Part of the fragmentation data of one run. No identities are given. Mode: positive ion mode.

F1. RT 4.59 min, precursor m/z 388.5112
98.0287 153
101.0573 251
111.0447 155
135.0483 148
138.0309 175
149.0236 999
150.9345 155
163.0771 186
163.1177 155
169.0466 158
209.1352 165
279.1035 148
297.8333 170
309.2067 148

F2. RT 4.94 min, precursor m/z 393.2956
149.0225 999
150.0300 161
167.0322 151
179.0526 105
193.0647 128
201.0248 105
307.1379 208
309.1469 181
309.1748 116
311.1646 229
327.1607 150
329.1746 138
347.1862 223
393.2995 240

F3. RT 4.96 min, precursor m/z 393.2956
82.9600 157
136.9539 117
149.0229 999
150.0272 195
166.0428 119
301.8675 112
310.2208 119
327.1613 139
329.1785 125
347.1866 259
365.2043 119
367.2503 140
373.9744 162
393.2965 282

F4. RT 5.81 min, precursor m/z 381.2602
148.0049 79
171.0338 56
171.0638 488
173.0771 68
173.1068 68
174.0814 99
209.0467 61
249.1060 72
257.9495 55
273.0852 54
285.9590 64
333.1577 55
359.2387 120
381.2602 999

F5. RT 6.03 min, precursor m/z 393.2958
121.0347 127
128.9820 127
149.0231 999
150.0272 212
173.0093 191
174.9901 117
199.0259 132
201.0079 145
213.1604 118
289.9812 125
327.1622 153
329.1722 112
347.1831 142
393.2923 178

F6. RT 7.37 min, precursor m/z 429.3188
155.0174 42
157.1060 45
158.9027 48
183.1270 44
217.0518 46
243.1741 46
258.8955 41
295.7747 44
297.9362 55
311.2995 50
325.7824 43
353.1818 42
371.1833 153
429.3178 999

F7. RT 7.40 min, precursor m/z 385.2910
151.0214 73
154.9630 73
159.9720 66
165.0223 77
210.9589 69
214.1965 76
218.8504 67
269.0529 97
309.2063 72
324.2807 73
339.1680 69
365.1810 67
383.3259 87
385.2923 999

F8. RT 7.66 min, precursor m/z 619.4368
269.9383 157
331.9546 96
393.9676 273
413.9745 186
415.9691 269
455.9864 179
457.9788 135
475.9913 146
477.9892 441
478.9855 112
494.0027 97
540.0052 999
558.0139 338
619.4372 532

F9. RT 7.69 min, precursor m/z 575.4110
132.9839 60
168.0339 48
183.0300 49
191.0004 49
205.0072 52
209.1236 48
274.7893 53
297.2320 45
310.0282 49
352.1884 45
369.2260 49
427.6942 45
465.1180 49
575.4116 999

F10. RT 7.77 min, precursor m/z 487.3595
109.0990 97
133.9830 99
206.9216 152
227.0394 104
231.9695 109
301.1426 135
323.9190 123
367.0751 113
395.2906 106
405.2494 131
441.3187 111
447.1973 99
485.1295 142
487.3596 999

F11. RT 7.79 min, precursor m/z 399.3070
115.9632 220
131.9314 54
131.9755 45
133.9709 49
145.0128 42
149.9907 41
170.9429 44
177.9796 56
223.1502 47
228.9456 49
247.0674 57
247.9341 51
259.1096 42
399.3071 999

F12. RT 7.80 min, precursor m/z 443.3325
80.9444 87
117.0590 92
137.0911 91
184.9878 79
220.9078 90
236.0381 88
238.9086 90
271.1862 103
288.8244 79
304.1826 84
307.2204 79
355.2243 92
395.2590 106
443.3323 999

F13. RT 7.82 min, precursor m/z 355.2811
99.0635 225
107.0859 130
109.0991 118
114.0948 110
114.9543 122
121.1047 105
144.9804 106
147.1161 149
151.0214 117
161.0776 115
213.1125 125
273.9991 118
303.1855 105
355.2807 999

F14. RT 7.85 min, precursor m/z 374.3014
89.0617 145
96.0781 97
109.9291 95
111.0429 105
117.0698 112
139.1424 95
143.9792 125
191.8945 105
200.1520 120
209.1093 100
267.1552 110
305.2098 112
372.3668 113
374.3007 999

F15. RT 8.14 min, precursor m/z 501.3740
132.9865 103
214.8895 35
224.0332 38
224.8999 41
354.1950 36
354.3297 37
373.3482 35
379.2096 38
380.1199 35
389.8280 51
404.7696 36
429.3448 37
441.3399 35
501.3767 999

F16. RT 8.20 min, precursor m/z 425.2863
91.0540 81
140.1456 91
161.0474 92
173.0940 94
173.1149 81
179.0131 79
187.1518 79
254.9729 101
281.0997 79
311.0724 82
347.2702 79
355.1917 130
369.3029 91
425.2873 999

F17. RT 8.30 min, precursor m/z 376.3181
82.9619 111
97.0549 104
105.9575 99
135.0876 107
171.0080 95
186.9941 103
240.8916 92
241.1447 95
282.1303 86
302.8010 114
310.2525 87
321.1559 89
333.8258 83
376.3164 999

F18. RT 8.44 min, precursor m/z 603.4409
164.9865 65
179.0058 121
180.9756 85
194.9986 69
197.0132 99
198.9923 65
213.0045 78
234.9734 69
269.8750 67
344.7628 62
492.7539 68
595.2580 64
601.4805 87
603.4416 999

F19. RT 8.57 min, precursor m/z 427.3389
111.1204 30
131.9818 30
147.1138 27
150.9897 33
176.9839 51
189.0057 33
213.1243 28
237.2248 30
267.2170 27
301.2095 29
310.1649 28
392.3164 31
425.2871 40
427.3386 999

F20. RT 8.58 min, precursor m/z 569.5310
87.0248 113
97.0470 147
108.0902 106
109.0513 129
111.0701 175
123.1148 182
165.1041 126
313.2872 109
315.1855 129
318.2581 104
331.3009 123
332.2259 103
490.0266 106
569.5300 999

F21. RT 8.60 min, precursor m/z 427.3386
99.8737 114
121.9660 233
129.9321 116
133.9301 130
139.1167 116
147.0415 165
159.0104 118
176.9812 201
203.0197 114
286.8180 116
351.8086 132
364.2168 144
425.3065 138
427.3370 999

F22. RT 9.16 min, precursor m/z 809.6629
144.0747 14
184.8914 24
185.8921 12
197.0012 13
212.9832 18
228.9990 19
233.9903 21
266.1652 13
390.2010 13
769.6612 16
770.6619 21
771.6697 19
772.6816 17
809.6624 999

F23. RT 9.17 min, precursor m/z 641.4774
121.0107 46
137.0068 61
198.0260 55
227.0515 46
238.8473 57
289.2505 46
328.1009 49
336.0742 49
435.3756 47
571.6873 47
601.4864 69
603.4957 62
629.0404 57
641.4746 999

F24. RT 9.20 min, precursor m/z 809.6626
204.1372 15
319.2100 17
325.3877 17
421.2396 15
429.1626 20
430.1646 24
513.3657 16
514.1949 15
547.3726 17
731.7466 17
769.6761 29
770.6747 26
771.6787 16
809.6639 999

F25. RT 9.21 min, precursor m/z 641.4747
137.0099 99
153.0043 113
171.0834 96
172.0181 93
181.1604 102
197.0146 93
291.7952 89
325.8111 108
392.3164 110
413.2543 92
447.3027 90
601.4744 136
603.4970 122
641.4747 999

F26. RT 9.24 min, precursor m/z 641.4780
121.0108 98
153.0038 101
171.0141 166
199.0120 110
211.9854 101
213.0046 123
315.1672 115
321.2488 103
336.3515 101
371.1700 123
392.3010 148
601.5016 141
639.4306 103
641.4774 999

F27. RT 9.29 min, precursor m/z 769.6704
179.0014 370
194.9963 355
196.9716 143
197.0133 287
198.9906 128
213.0076 453
228.9998 442
229.9994 212
232.9974 141
247.0097 126
267.0883 151
435.2716 138
449.2922 143
769.6702 999

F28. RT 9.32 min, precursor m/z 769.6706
164.9855 268
179.0002 404
194.9982 228
197.0094 408
199.0077 159
210.9936 189
213.0077 433
214.9869 193
229.0010 481
229.9972 193
247.0125 171
267.0890 152
435.2726 173
769.6716 999

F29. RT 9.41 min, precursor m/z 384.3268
87.9769 100
133.1010 86
137.1309 100
147.0392 85
158.0644 81
158.9905 91
184.8969 78
219.1388 98
226.0642 79
241.8925 103
251.1938 82
292.8286 82
382.3426 77
384.3278 999

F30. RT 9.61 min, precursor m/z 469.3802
82.9439 111
97.0765 109
101.0674 99
104.9675 86
109.0971 109
185.9031 88
218.8742 88
226.1450 108
284.8139 102
287.1711 88
353.7939 106
396.2484 88
454.3690 91
469.3851 999

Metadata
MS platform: maXis
Preparation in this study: 137 standards mixed equimolar at 10 uM, diluted 1:10 to 100 pM, injected in triplicate with washes; Bruker maXis, positive mode.
Run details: run type: standard; method: maXis, positive mode; material: 137 standards mixture; dose: 1nM
Project: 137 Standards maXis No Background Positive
